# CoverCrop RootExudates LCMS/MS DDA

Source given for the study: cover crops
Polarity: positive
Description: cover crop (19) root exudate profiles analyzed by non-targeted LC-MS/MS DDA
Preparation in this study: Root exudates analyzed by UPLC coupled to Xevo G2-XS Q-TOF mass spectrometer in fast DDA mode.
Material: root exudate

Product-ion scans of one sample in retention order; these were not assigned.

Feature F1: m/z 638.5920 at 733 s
283.266, 999; 311.296, 764; 327.141, 201; 312.300, 118; 265.104, 115; 471.241, 104; 563.033, 104; 356.341, 101; 111.082, 95; 274.215, 95

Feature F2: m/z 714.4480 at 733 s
714.451, 999; 503.847, 188; 133.081, 158; 169.194, 152; 422.068, 122; 673.420, 93; 494.208, 87; 562.370, 87; 379.070, 84; 167.147, 81

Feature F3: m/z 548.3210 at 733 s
518.867, 999; 548.324, 852; 507.339, 771; 518.320, 658; 224.107, 582; 461.303, 556; 89.058, 519; 304.244, 417; 109.102, 367; 252.837, 367

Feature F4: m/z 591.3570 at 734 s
562.368, 999; 309.126, 722; 441.816, 707; 309.060, 507; 251.130, 461; 557.708, 446; 444.392, 430; 83.084, 415; 246.056, 400; 447.309, 400

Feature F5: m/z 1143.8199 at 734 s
1143.822, 999; 1045.557, 207; 765.554, 201; 1108.567, 194; 998.983, 155; 1132.068, 149; 1008.288, 136; 1061.913, 136; 239.858, 129; 932.568, 117

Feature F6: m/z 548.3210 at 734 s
485.790, 999; 301.138, 981; 537.186, 927; 166.053, 618; 299.189, 600; 225.882, 527; 139.992, 509; 291.191, 454; 179.195, 418; 97.100, 381

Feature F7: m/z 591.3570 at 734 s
339.188, 999; 545.471, 620; 112.088, 531; 413.181, 417; 170.998, 379; 517.319, 367; 251.093, 316; 495.062, 316; 520.335, 316; 177.111, 304

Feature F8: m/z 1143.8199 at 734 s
1143.803, 999; 1029.330, 77; 704.816, 70; 1063.017, 65; 918.935, 47; 1054.722, 47; 1098.228, 47; 1034.823, 42

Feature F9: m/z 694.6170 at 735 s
311.293, 999; 309.280, 918; 311.308, 602; 310.289, 344; 309.290, 295; 312.305, 264; 59.051, 181; 553.461, 166; 438.086, 152; 390.702, 137

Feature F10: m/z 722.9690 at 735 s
722.973, 999; 380.282, 95; 229.141, 87; 404.081, 87; 361.215, 50; 455.281, 47; 557.337, 47; 178.123, 43; 686.420, 43; 692.446, 43

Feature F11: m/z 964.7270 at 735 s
964.731, 999; 948.683, 153; 947.686, 115; 924.944, 111; 133.087, 106; 715.948, 104; 596.720, 102; 265.155, 60; 89.056, 58; 798.286, 56

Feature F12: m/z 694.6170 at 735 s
309.283, 999; 311.295, 988; 505.734, 287; 312.324, 273; 632.335, 230; 312.298, 176; 157.110, 165; 553.492, 162; 227.133, 137; 494.372, 122

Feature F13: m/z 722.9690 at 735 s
565.405, 999; 604.536, 612; 682.975, 612; 162.102, 537; 668.398, 500; 642.039, 475; 241.185, 425; 215.122, 412; 173.136, 350; 550.415, 337

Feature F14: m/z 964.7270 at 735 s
964.733, 999; 693.483, 174; 133.091, 160; 730.466, 148; 441.283, 137; 948.693, 134; 221.143, 132; 133.079, 129; 505.334, 123; 947.725, 118

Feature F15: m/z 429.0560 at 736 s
286.259, 999; 386.248, 999; 81.074, 705; 301.111, 705; 389.318, 666; 324.338, 646; 64.980, 588; 389.295, 568; 388.319, 549; 383.378, 529

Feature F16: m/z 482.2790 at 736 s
441.293, 999; 315.164, 773; 441.318, 725; 133.085, 701; 304.305, 630; 218.186, 571; 224.913, 511; 133.095, 460; 263.085, 428; 401.297, 416

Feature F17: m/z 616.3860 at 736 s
616.386, 999; 581.333, 208; 216.956, 131; 555.458, 128; 576.323, 120; 98.098, 106; 579.297, 106; 483.366, 99; 143.973, 91; 560.350, 91

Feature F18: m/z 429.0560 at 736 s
389.285, 999; 171.085, 571; 387.243, 500; 330.282, 408; 371.312, 346; 137.101, 326; 293.213, 296; 219.156, 285; 255.231, 245; 263.160, 245

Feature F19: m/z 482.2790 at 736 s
441.302, 999; 133.096, 903; 441.278, 690; 442.305, 494; 225.227, 443; 343.150, 432; 195.136, 412; 400.274, 402; 123.113, 391; 355.051, 371

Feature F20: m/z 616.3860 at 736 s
101.063, 999; 517.454, 717; 483.375, 692; 389.256, 666; 585.432, 666; 341.235, 640; 352.353, 640; 416.270, 589; 225.084, 564; 248.182, 538

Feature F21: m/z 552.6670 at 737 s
421.225, 999; 263.264, 610; 365.297, 506; 525.349, 480; 336.896, 389; 469.326, 389; 223.166, 376; 513.347, 350; 466.903, 337; 296.296, 324

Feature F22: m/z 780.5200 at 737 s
780.521, 999; 315.223, 58; 665.381, 43; 651.271, 38; 90.979, 32; 390.073, 30; 394.200, 25; 661.427, 25; 741.317, 25; 751.991, 24

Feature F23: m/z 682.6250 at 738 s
297.280, 999; 283.267, 420; 283.254, 324; 547.381, 254; 311.295, 247; 177.117, 235; 536.447, 190; 584.415, 190; 642.231, 178; 117.062, 171

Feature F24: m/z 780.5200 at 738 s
541.423, 999; 563.123, 787; 745.468, 768; 563.263, 691; 311.305, 634; 405.305, 500; 639.322, 480; 640.477, 480; 405.211, 461; 663.919, 442

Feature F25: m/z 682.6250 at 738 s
311.287, 999; 311.300, 888; 297.287, 841; 283.265, 609; 297.275, 551; 298.294, 497; 413.076, 436; 628.215, 436; 301.093, 426; 561.163, 396

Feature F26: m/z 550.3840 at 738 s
509.321, 999; 383.123, 808; 173.125, 786; 305.305, 765; 303.174, 723; 531.341, 574; 489.319, 553; 125.137, 531; 459.310, 489; 383.306, 468

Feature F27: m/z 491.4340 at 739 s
154.119, 999; 171.149, 819; 154.128, 808; 446.337, 158; 109.106, 125; 137.096, 92; 474.423, 90; 155.119, 87; 451.322, 85; 91.055, 75

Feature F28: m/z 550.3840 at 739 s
191.034, 999; 282.163, 628; 531.865, 500; 534.429, 467; 212.172, 451; 295.219, 451; 253.216, 435; 391.306, 419; 493.343, 371; 531.839, 371

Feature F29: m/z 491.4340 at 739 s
154.125, 999; 171.152, 436; 451.233, 69; 155.136, 67; 159.122, 67; 119.088, 65; 172.158, 55; 297.285, 53; 136.116, 51; 149.103, 44

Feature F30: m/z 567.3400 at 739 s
330.172, 999; 328.730, 893; 508.435, 744; 525.369, 659; 545.861, 638; 427.342, 574; 539.351, 553; 209.108, 531; 260.952, 531; 550.505, 531

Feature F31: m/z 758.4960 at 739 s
758.502, 999; 460.181, 68; 573.296, 59; 599.850, 55; 177.101, 43; 296.754, 34; 414.242, 34; 496.858, 33; 714.376, 33; 731.434, 33

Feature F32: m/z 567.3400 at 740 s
131.080, 999; 277.186, 565; 445.801, 565; 314.231, 447; 443.795, 434; 425.298, 407; 234.149, 316; 519.288, 316; 219.208, 302; 353.174, 302

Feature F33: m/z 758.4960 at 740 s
271.272, 999; 729.978, 953; 545.378, 799; 392.312, 738; 744.499, 707; 732.665, 523; 389.291, 507; 468.397, 461; 647.408, 461; 714.603, 430

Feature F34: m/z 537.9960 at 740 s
415.817, 999; 81.070, 555; 381.122, 555; 198.089, 536; 518.113, 462; 135.116, 444; 283.217, 444; 261.148, 407; 521.302, 407; 298.132, 388

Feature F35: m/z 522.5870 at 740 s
481.336, 999; 482.341, 387; 481.315, 325; 195.130, 162; 483.345, 133; 481.151, 73; 245.110, 71; 296.075, 71; 209.121, 68; 166.118, 65

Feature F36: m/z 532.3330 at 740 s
491.318, 999; 495.244, 767; 194.109, 714; 472.213, 553; 141.068, 517; 516.481, 517; 213.121, 500; 384.216, 482; 253.046, 446; 131.066, 428

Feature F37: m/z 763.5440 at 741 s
763.555, 999; 330.198, 53; 726.942, 51; 406.211, 34; 682.956, 33; 263.200, 32; 581.823, 29; 131.071, 27; 520.216, 22; 575.488, 21

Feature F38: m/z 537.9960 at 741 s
474.296, 999; 471.247, 884; 221.225, 865; 409.791, 826; 480.155, 769; 464.082, 596; 519.989, 596; 257.110, 577; 439.798, 577; 215.068, 538

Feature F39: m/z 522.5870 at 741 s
481.332, 999; 482.331, 328; 89.066, 133; 493.142, 133; 410.117, 126; 472.066, 115; 406.349, 108; 256.969, 101; 441.257, 101; 405.152, 87

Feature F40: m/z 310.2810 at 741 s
72.082, 999; 207.118, 366; 198.141, 360; 107.056, 306; 152.051, 220; 154.121, 220; 133.106, 193; 193.085, 167; 126.090, 160; 155.005, 160

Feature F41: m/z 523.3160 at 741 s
193.139, 999; 133.089, 831; 483.351, 749; 363.189, 678; 441.259, 678; 482.329, 593; 477.305, 488; 403.229, 475; 135.113, 452; 495.290, 452

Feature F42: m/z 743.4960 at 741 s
580.565, 999; 279.144, 809; 716.462, 683; 550.496, 558; 603.514, 557; 727.494, 518; 725.452, 493; 403.345, 430; 419.176, 430; 499.206, 430

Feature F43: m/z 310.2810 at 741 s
212.203, 999; 159.088, 673; 131.089, 655; 250.055, 637; 83.085, 495; 128.143, 478; 99.050, 442; 122.057, 442; 223.110, 442; 123.120, 425

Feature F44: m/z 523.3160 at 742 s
403.235, 999; 133.090, 579; 89.058, 407; 383.307, 388; 483.335, 388; 133.083, 349; 71.084, 320; 272.210, 301; 406.120, 272; 314.083, 262

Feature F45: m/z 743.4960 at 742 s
195.004, 999; 554.858, 891; 395.981, 837; 709.519, 675; 163.144, 648; 455.268, 648; 608.966, 648; 603.547, 621; 707.456, 621; 436.968, 594

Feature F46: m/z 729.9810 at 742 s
729.990, 999; 553.984, 66; 646.984, 61; 523.678, 58; 179.989, 56; 245.139, 51; 554.541, 51; 632.502, 49; 175.135, 46; 195.002, 44

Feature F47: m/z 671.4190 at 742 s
671.424, 999; 108.092, 152; 361.331, 121; 227.136, 91; 302.768, 82; 552.686, 80; 629.437, 80; 479.735, 77; 95.050, 75; 302.286, 70

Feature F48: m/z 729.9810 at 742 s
729.979, 999; 615.350, 131; 293.211, 95; 685.320, 66; 128.988, 58; 531.349, 58; 554.413, 58; 662.429, 58; 326.988, 55; 662.504, 55

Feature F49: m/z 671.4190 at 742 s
671.426, 999; 237.224, 125; 654.515, 120; 175.145, 112; 586.994, 112; 642.934, 106; 631.441, 103; 529.162, 90; 85.100, 87; 658.763, 87

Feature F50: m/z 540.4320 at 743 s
466.371, 999; 485.238, 768; 478.291, 684; 522.464, 620; 138.089, 564; 281.010, 463; 133.083, 444; 442.269, 342; 523.356, 315; 456.226, 305

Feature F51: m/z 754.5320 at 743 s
754.529, 999; 555.288, 169; 555.306, 141; 696.948, 130; 658.767, 105; 277.205, 102; 405.109, 102; 208.895, 97; 662.106, 91; 663.497, 86

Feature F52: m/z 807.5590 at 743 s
435.251, 999; 749.343, 898; 659.494, 434; 762.429, 420; 157.096, 391; 252.209, 376; 409.307, 376; 625.382, 362; 424.187, 333; 774.498, 333

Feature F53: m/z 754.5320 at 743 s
691.542, 999; 736.563, 624; 613.477, 610; 299.172, 602; 659.005, 591; 255.217, 443; 291.711, 397; 375.250, 375; 297.282, 341; 463.954, 318

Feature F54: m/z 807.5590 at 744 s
774.025, 999; 677.449, 648; 776.036, 648; 652.332, 629; 252.144, 574; 468.365, 574; 779.508, 518; 420.990, 481; 697.736, 462; 260.158, 444

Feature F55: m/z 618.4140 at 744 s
618.419, 999; 600.416, 537; 600.457, 402; 117.089, 228; 601.424, 224; 601.445, 218; 430.369, 149; 320.240, 144; 171.030, 132; 261.130, 127

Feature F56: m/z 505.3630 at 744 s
465.332, 999; 464.340, 734; 217.198, 595; 464.265, 595; 346.142, 557; 180.095, 544; 249.085, 455; 249.142, 455; 465.342, 452; 334.249, 443

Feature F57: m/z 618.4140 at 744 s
600.406, 999; 359.214, 962; 117.089, 814; 618.410, 814; 382.172, 759; 420.160, 703; 578.385, 703; 574.399, 610; 279.087, 592; 455.117, 574

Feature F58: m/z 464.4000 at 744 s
341.198, 999; 342.198, 310; 173.011, 267; 185.014, 253; 341.218, 216; 424.265, 201; 258.950, 190; 151.108, 163; 295.127, 155; 423.249, 153

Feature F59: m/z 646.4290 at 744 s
646.435, 999; 564.723, 371; 510.416, 259; 255.128, 255; 584.449, 225; 256.118, 199; 525.358, 191; 525.191, 184; 607.072, 176; 443.249, 173

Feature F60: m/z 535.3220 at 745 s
237.123, 999; 207.093, 823; 374.155, 626; 248.052, 604; 413.822, 571; 346.160, 560; 191.021, 461; 413.802, 406; 461.256, 395; 324.227, 318

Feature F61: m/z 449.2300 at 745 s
369.301, 999; 370.310, 331; 370.295, 291; 409.228, 283; 409.256, 263; 360.324, 170; 367.197, 138; 409.323, 108; 243.183, 105; 258.236, 90

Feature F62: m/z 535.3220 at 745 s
467.795, 999; 332.130, 568; 495.254, 488; 434.340, 454; 224.157, 386; 435.287, 386; 356.224, 375; 437.307, 352; 490.369, 329; 492.372, 329

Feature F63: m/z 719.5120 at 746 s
363.178, 999; 587.404, 721; 487.349, 638; 696.992, 611; 211.096, 458; 493.254, 458; 711.969, 416; 501.407, 402; 593.142, 389; 664.132, 389

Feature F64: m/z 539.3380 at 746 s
539.338, 999; 89.058, 373; 432.044, 324; 217.082, 308; 293.086, 292; 471.271, 276; 498.300, 260; 147.000, 243; 156.105, 235; 407.658, 211

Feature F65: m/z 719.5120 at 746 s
664.116, 999; 657.395, 817; 305.094, 787; 701.519, 560; 349.262, 484; 483.144, 454; 568.647, 454; 418.153, 424; 508.270, 409; 676.485, 409

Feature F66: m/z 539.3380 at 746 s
539.334, 999; 133.087, 241; 156.102, 179; 497.353, 163; 159.037, 159; 210.951, 155; 493.260, 155; 215.062, 139; 386.943, 126; 89.078, 118

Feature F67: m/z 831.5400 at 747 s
355.077, 999; 503.113, 413; 598.919, 375; 281.043, 364; 707.496, 285; 490.065, 278; 715.559, 248; 430.369, 218; 504.104, 195; 607.431, 195

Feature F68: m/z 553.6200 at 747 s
553.624, 999; 507.269, 306; 465.367, 223; 508.282, 214; 402.956, 194; 513.338, 189; 465.385, 175; 281.063, 151; 198.056, 146; 293.099, 146

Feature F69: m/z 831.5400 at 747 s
355.073, 999; 176.149, 345; 765.448, 294; 415.036, 272; 548.155, 257; 637.107, 250; 532.325, 235; 771.336, 228; 327.266, 206; 281.063, 198

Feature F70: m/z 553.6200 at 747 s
356.076, 999; 507.261, 993; 282.281, 719; 133.101, 700; 331.259, 700; 513.365, 679; 259.186, 640; 230.042, 619; 343.224, 460; 493.296, 440

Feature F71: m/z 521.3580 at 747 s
481.333, 999; 235.012, 809; 117.095, 777; 439.273, 777; 480.329, 730; 476.320, 666; 503.321, 634; 436.259, 618; 416.883, 603; 133.093, 571

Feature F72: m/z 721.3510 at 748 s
721.360, 999; 453.113, 166; 157.121, 73; 454.132, 59; 175.137, 48; 99.038, 47; 703.938, 43; 115.076, 37; 662.477, 35; 388.974, 34

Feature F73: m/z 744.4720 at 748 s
269.255, 999; 702.599, 685; 207.071, 667; 137.106, 631; 658.261, 595; 703.464, 523; 647.480, 505; 173.116, 486; 213.150, 486; 548.249, 468

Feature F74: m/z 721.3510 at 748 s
453.132, 999; 699.987, 495; 149.141, 454; 415.287, 363; 571.288, 363; 568.025, 256; 287.105, 231; 104.108, 223; 269.257, 223; 305.096, 223

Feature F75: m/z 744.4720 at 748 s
449.999, 999; 723.518, 888; 489.416, 603; 603.228, 603; 195.005, 587; 233.162, 555; 551.511, 492; 309.197, 396; 700.276, 396; 314.190, 381

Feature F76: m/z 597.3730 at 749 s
445.219, 999; 561.437, 433; 284.264, 417; 586.817, 417; 313.196, 403; 562.458, 403; 408.177, 388; 227.191, 358; 435.083, 358; 117.094, 328

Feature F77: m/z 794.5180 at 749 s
489.903, 999; 710.505, 981; 115.080, 906; 364.283, 611; 367.833, 573; 794.516, 514; 314.957, 500; 755.027, 481; 610.976, 444; 339.128, 426

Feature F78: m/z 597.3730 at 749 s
597.364, 999; 533.533, 393; 546.369, 312; 396.239, 231; 413.173, 231; 364.207, 224; 69.043, 217; 157.102, 210; 433.719, 204; 580.456, 197

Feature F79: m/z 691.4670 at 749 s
617.095, 999; 674.417, 614; 611.015, 589; 217.141, 397; 424.197, 397; 265.141, 385; 589.332, 361; 591.360, 349; 326.311, 301; 546.530, 301

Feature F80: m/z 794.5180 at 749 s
707.475, 999; 140.071, 978; 595.404, 938; 103.074, 836; 736.475, 836; 501.083, 816; 777.504, 673; 395.225, 571; 735.519, 550; 778.524, 530

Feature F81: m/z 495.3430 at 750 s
421.374, 999; 455.309, 829; 455.369, 808; 292.182, 659; 454.357, 586; 204.987, 574; 320.962, 574; 89.061, 531; 132.993, 531; 455.348, 531

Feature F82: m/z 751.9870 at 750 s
598.344, 999; 394.216, 703; 459.279, 647; 125.103, 408; 468.387, 408; 426.288, 366; 641.908, 366; 294.202, 338; 671.476, 323; 734.366, 323

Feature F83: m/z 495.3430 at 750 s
454.339, 999; 256.259, 338; 308.217, 285; 354.277, 263; 223.892, 225; 247.135, 195; 78.958, 180; 253.212, 180; 398.210, 180; 453.354, 173

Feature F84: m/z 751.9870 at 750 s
640.920, 999; 538.500, 930; 550.430, 895; 640.421, 861; 175.134, 827; 629.550, 792; 735.442, 792; 616.642, 758; 693.491, 724; 457.172, 689

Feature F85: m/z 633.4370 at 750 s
353.071, 999; 434.112, 976; 140.079, 743; 353.033, 720; 542.937, 627; 630.342, 627; 189.159, 604; 339.218, 581; 593.371, 581; 604.520, 581

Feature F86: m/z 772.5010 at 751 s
57.078, 999; 178.121, 708; 87.092, 694; 488.253, 458; 271.270, 361; 728.493, 361; 243.159, 347; 755.636, 347; 258.243, 333; 641.323, 333

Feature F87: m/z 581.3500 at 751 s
395.705, 999; 89.066, 986; 553.321, 460; 291.302, 421; 481.966, 407; 96.925, 355; 271.088, 355; 449.285, 342; 233.082, 329; 391.360, 329

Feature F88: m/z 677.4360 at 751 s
510.348, 999; 614.434, 999; 491.326, 812; 641.935, 791; 346.234, 708; 146.102, 687; 171.106, 687; 217.051, 624; 298.213, 624; 435.466, 604

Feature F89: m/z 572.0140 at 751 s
317.109, 999; 531.344, 562; 395.319, 537; 531.311, 387; 311.227, 375; 555.357, 362; 331.234, 337; 235.233, 312; 561.519, 312; 273.148, 300

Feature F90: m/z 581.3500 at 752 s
519.222, 999; 447.302, 699; 553.323, 542; 111.120, 528; 194.083, 485; 131.077, 471; 169.192, 457; 446.436, 442; 194.131, 400; 546.454, 385

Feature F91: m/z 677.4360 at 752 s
677.441, 999; 641.432, 62; 297.286, 59; 642.297, 43; 310.315, 33; 477.443, 32; 308.296, 31; 239.152, 28; 534.758, 27; 385.928, 25

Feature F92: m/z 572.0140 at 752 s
401.324, 999; 329.184, 655; 384.947, 655; 454.354, 557; 190.059, 475; 376.232, 459; 385.182, 459; 101.057, 410; 147.004, 393; 117.088, 377

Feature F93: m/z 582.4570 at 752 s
271.267, 999; 496.289, 638; 537.390, 533; 97.103, 457; 303.319, 438; 285.285, 428; 117.097, 362; 542.056, 352; 379.247, 324; 103.082, 295

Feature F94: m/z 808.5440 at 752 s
469.379, 999; 247.081, 749; 564.389, 726; 509.955, 658; 548.333, 590; 607.457, 590; 762.519, 590; 627.425, 568; 209.118, 545; 493.120, 545

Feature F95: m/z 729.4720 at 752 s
729.476, 999; 413.245, 308; 672.750, 122; 662.335, 112; 627.407, 103; 479.377, 96; 498.837, 96; 706.481, 96; 59.050, 90; 184.071, 87

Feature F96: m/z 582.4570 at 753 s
131.111, 999; 84.084, 818; 563.456, 781; 71.089, 644; 296.216, 545; 541.344, 545; 305.105, 527; 306.284, 490; 392.148, 490; 207.120, 436

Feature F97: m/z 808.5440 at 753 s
808.541, 999; 171.121, 128; 413.388, 125; 728.456, 85; 758.517, 77; 133.086, 71; 261.046, 71; 592.029, 71; 615.755, 71; 679.473, 71

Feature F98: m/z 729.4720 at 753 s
589.488, 999; 200.977, 753; 445.275, 753; 627.440, 704; 434.210, 606; 257.249, 573; 542.427, 475; 359.219, 426; 594.950, 426; 700.379, 426

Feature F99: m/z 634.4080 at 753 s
407.216, 999; 608.391, 882; 261.101, 813; 390.136, 766; 507.324, 697; 536.343, 673; 390.057, 581; 422.994, 581; 101.067, 557; 546.432, 534

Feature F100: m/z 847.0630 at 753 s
847.065, 999; 810.048, 112; 824.560, 66; 830.082, 57; 486.717, 48; 755.160, 48; 825.861, 46; 762.333, 44; 393.150, 40; 243.173, 38

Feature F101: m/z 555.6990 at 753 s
515.256, 999; 515.279, 908; 519.408, 741; 539.285, 545; 117.097, 530; 191.144, 500; 538.452, 439; 305.131, 424; 191.109, 394; 248.162, 394

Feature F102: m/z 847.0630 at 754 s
847.074, 999; 680.174, 79; 801.257, 66; 185.158, 62; 579.385, 62; 500.862, 55; 109.059, 53; 707.637, 53; 561.184, 51; 610.095, 51

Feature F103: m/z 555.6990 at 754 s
211.216, 999; 217.086, 956; 320.228, 742; 516.359, 671; 256.040, 585; 515.374, 557; 501.258, 528; 367.266, 485; 288.151, 400; 496.357, 385

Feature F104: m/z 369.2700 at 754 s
93.043, 999; 267.178, 749; 222.128, 653; 193.091, 629; 239.155, 576; 159.123, 519; 137.134, 500; 126.028, 480; 212.978, 480; 288.241, 480

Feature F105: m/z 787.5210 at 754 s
787.524, 999; 628.746, 67; 482.651, 66; 271.221, 50; 712.372, 46; 452.254, 42; 424.272, 40; 211.139, 31; 518.318, 28; 395.282, 26

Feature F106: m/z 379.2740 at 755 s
338.343, 999; 256.262, 915; 181.000, 127; 338.364, 124; 121.103, 99; 157.106, 96; 191.188, 85; 95.089, 74; 257.270, 74; 97.106, 69

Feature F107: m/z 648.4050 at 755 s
637.204, 999; 133.089, 962; 258.187, 888; 491.335, 888; 611.410, 888; 631.490, 888; 249.074, 814; 393.266, 777; 602.479, 777; 253.138, 740

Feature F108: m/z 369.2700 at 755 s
81.066, 999; 110.068, 905; 111.124, 792; 309.166, 735; 109.104, 660; 179.081, 660; 151.143, 603; 235.130, 603; 164.081, 584; 162.025, 565

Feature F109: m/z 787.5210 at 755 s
787.527, 999; 491.524, 60; 569.101, 39; 744.405, 32; 473.274, 27; 87.050, 26; 283.177, 25; 413.029, 24; 573.326, 23; 655.459, 23

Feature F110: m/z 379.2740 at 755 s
256.264, 999; 338.344, 737; 257.266, 124; 339.339, 112; 339.353, 107; 257.280, 31; 256.286, 29; 192.099, 23; 311.050, 22; 218.211, 20

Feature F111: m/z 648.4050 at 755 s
294.998, 999; 323.276, 848; 607.416, 848; 290.214, 547; 405.304, 547; 438.279, 509; 586.412, 490; 160.980, 471; 614.488, 452; 629.457, 452

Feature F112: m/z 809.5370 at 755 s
809.534, 999; 528.245, 73; 713.008, 68; 231.166, 47; 273.153, 45; 751.446, 45; 764.416, 45; 657.577, 41; 753.924, 41; 112.883, 40

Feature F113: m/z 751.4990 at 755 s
751.493, 999; 184.082, 106; 309.228, 106; 184.071, 99; 568.267, 95; 467.158, 92; 647.487, 85; 709.451, 85; 284.934, 82; 549.189, 82

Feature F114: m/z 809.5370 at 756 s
809.549, 999; 546.182, 70; 663.427, 59; 763.448, 56; 344.203, 44; 659.335, 37; 695.874, 37; 291.215, 31; 135.075, 29; 720.452, 29

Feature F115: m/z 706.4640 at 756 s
688.394, 999; 698.525, 766; 621.659, 716; 660.398, 599; 530.453, 583; 219.069, 500; 346.339, 466; 642.528, 466; 700.518, 466; 311.309, 450

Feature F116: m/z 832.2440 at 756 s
355.077, 999; 355.062, 507; 503.109, 350; 221.087, 269; 356.076, 250; 430.095, 246; 748.522, 246; 832.237, 238; 281.051, 230; 332.163, 215

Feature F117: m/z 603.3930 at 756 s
603.386, 999; 531.370, 561; 491.336, 484; 515.472, 459; 211.118, 395; 372.234, 344; 535.403, 331; 327.139, 318; 346.304, 306; 356.206, 306

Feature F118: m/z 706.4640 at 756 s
706.470, 999; 607.265, 138; 434.842, 88; 644.557, 64; 507.490, 56; 309.129, 52; 574.900, 52; 165.099, 50; 605.909, 49; 186.124, 46
